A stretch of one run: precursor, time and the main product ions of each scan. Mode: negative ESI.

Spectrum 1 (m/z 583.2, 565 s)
(126.9 51); (157.0 62); (253.2 42); (255.2 100); (271.2 36)

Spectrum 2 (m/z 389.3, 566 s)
(329.3 100)

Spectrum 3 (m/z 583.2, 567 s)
(126.9 30); (255.2 100); (271.2 23)

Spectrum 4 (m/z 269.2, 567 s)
(268.2 7); (269.2 9); (269.2 100)

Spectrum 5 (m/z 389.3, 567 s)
(255.2 100); (292.2 71); (329.3 98)

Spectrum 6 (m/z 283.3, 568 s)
(282.3 14); (282.3 12); (283.3 100)

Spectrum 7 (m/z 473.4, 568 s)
(457.4 10); (473.4 100)

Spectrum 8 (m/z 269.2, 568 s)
(269.3 100)

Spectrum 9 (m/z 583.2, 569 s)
(157.0 46); (255.2 100); (271.2 35); (271.2 52)

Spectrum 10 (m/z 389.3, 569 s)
(130.1 100); (329.3 87)

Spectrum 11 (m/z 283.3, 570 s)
(283.3 100)

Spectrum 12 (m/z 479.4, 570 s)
(479.4 100)

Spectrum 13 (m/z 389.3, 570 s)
(329.3 100)

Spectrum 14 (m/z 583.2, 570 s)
(126.9 24); (157.0 39); (255.2 100); (429.2 39)

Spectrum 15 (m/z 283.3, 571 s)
(221.1 11); (283.3 100)

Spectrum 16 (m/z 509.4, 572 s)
(126.9 100); (509.3 87)

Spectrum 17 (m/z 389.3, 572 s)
(330.3 100)

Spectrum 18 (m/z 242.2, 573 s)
(113.0 27); (181.2 24); (221.6 18); (223.1 23); (225.2 100); (242.2 59)

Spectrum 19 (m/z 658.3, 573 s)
(612.3 100)

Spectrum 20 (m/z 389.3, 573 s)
(329.3 100)

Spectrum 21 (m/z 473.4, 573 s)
(473.4 100)

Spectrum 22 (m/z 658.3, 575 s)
(284.3 100)

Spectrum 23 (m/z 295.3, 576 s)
(295.3 100)

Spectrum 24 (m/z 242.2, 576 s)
(113.0 65); (225.1 84); (225.2 100); (242.2 90)

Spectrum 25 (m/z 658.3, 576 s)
(126.9 100)

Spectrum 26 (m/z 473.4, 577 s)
(363.4 15); (473.4 100)

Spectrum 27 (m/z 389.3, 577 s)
(329.3 100)

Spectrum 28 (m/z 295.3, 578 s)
(295.3 100)

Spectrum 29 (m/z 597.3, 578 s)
(531.4 62); (533.4 100); (534.4 34)

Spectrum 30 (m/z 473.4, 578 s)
(457.4 20); (473.4 100)

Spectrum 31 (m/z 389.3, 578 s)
(329.3 100)

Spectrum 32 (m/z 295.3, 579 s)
(295.3 100)

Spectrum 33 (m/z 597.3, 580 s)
(126.9 25); (443.2 18); (533.4 100); (534.4 43)

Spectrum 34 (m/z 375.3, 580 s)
(330.3 100)

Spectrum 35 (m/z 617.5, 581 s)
(126.9 48); (150.9 28); (221.2 23); (363.2 98); (364.2 42); (531.4 78); (532.4 27); (532.4 25); (601.5 100); (602.5 64); (617.5 25)

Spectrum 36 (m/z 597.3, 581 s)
(126.9 48); (139.0 39); (161.1 37); (162.1 34); (533.3 100); (533.4 94); (534.4 69); (535.4 40)

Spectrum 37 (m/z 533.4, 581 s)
(126.9 9); (387.3 4); (410.7 4); (473.4 100); (474.4 31); (475.4 5); (533.4 9)

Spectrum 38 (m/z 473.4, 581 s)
(457.4 22); (473.3 18); (473.4 100)

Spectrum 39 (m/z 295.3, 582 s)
(295.3 100)

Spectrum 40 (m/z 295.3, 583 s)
(295.3 100)

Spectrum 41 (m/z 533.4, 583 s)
(126.9 20); (472.5 5); (473.4 100); (474.4 42); (475.4 14); (533.4 13); (533.4 5)

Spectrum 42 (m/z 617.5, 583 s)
(363.2 88); (364.2 77); (489.4 23); (531.4 54); (549.4 25); (601.5 100); (602.5 45); (617.5 29)

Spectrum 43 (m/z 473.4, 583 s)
(473.4 100)

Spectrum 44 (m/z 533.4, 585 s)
(126.9 8); (473.4 100); (474.4 34); (475.4 6); (533.4 7)

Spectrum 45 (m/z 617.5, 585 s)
(126.9 20); (363.2 58); (364.2 21); (489.4 27); (531.4 67); (532.4 51); (601.4 100); (602.5 60); (603.5 23); (617.5 48)

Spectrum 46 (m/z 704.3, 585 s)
(641.6 45); (642.6 57); (642.6 100); (643.6 57)

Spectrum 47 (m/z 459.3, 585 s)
(174.8 100)

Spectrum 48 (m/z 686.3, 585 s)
(126.9 31); (312.3 41); (641.5 30); (641.6 100)

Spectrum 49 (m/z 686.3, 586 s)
(126.9 23); (312.3 21); (641.6 100)

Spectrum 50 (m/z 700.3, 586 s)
(312.3 100); (313.3 19); (369.3 10); (476.3 23); (477.3 8); (496.3 10); (516.3 19); (641.6 57); (642.6 20)

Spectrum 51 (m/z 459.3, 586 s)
(459.3 100)

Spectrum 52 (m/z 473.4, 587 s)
(473.3 18); (473.4 100)

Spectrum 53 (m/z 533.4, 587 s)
(126.9 8); (202.5 3); (219.1 5); (387.3 3); (473.4 100); (474.4 34); (475.4 7); (533.4 5)

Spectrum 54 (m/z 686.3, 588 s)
(305.0 22); (312.3 95); (313.3 43); (476.3 29); (641.6 100)

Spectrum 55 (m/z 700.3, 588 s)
(126.9 18); (234.9 8); (265.0 7); (312.3 100); (313.3 22); (328.3 8); (395.3 7); (436.3 8); (456.3 11); (476.3 19); (496.3 25); (516.3 13); (531.3 9); (540.3 9); (641.6 57); (641.6 10); (642.6 15)

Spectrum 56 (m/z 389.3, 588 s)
(329.3 100); (330.3 60); (389.3 79)

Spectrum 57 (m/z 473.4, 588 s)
(473.4 100)

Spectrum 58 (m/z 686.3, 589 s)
(312.3 100); (391.0 29); (603.3 23); (617.5 29); (641.6 85)

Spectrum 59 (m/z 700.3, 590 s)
(126.9 10); (148.5 5); (265.0 7); (305.0 6); (312.3 100); (313.3 20); (314.3 11); (405.0 5); (426.3 7); (476.3 20); (477.3 8); (496.3 11); (497.3 9); (516.3 8); (540.3 8); (560.3 6); (641.6 40); (642.6 6)

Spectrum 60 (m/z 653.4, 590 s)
(126.9 55); (282.3 65); (328.1 100); (329.1 31); (653.4 69)

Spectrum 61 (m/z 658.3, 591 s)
(113.0 59); (285.3 100); (312.3 95)

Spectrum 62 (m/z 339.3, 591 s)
(339.2 19); (339.3 100)

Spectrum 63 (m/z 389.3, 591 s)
(329.3 100)

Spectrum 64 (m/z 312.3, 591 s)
(253.2 88); (312.3 100)

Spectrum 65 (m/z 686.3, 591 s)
(312.3 100); (313.3 16); (391.0 12); (456.3 25); (476.3 21); (496.3 18); (641.6 57)

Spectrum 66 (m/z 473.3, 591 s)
(219.1 6); (411.3 6); (457.4 7); (473.3 100); (473.4 39)

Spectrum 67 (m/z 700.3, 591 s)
(312.3 100); (313.3 13); (456.3 6); (476.3 20); (477.3 9); (496.3 12); (497.3 4); (516.3 9); (517.3 6); (540.3 4); (541.3 5); (641.6 24); (642.6 6)

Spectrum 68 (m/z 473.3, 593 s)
(457.4 4); (473.3 4); (473.3 100); (473.4 28)

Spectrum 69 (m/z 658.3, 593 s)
(284.3 100); (313.3 95)

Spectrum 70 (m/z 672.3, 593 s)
(126.9 16); (282.3 25); (284.3 87); (285.3 24); (428.2 15); (468.2 20); (468.2 15); (473.3 21); (473.3 100); (512.2 16)

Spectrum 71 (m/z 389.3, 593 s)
(329.3 100)

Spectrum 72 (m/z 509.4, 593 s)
(509.3 77); (509.3 100)

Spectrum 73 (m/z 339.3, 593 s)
(219.9 19); (339.3 100)

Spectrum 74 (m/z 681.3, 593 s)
(126.9 11); (473.3 100); (474.3 27); (475.3 7)

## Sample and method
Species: Asparagopsis taxiformis
Mass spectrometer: Bruker timsTOF
Run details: time: Winter; material: gametophyte thalli; sampling year: 2023; month: 2; site: Bat galim; sample source: sample
Study: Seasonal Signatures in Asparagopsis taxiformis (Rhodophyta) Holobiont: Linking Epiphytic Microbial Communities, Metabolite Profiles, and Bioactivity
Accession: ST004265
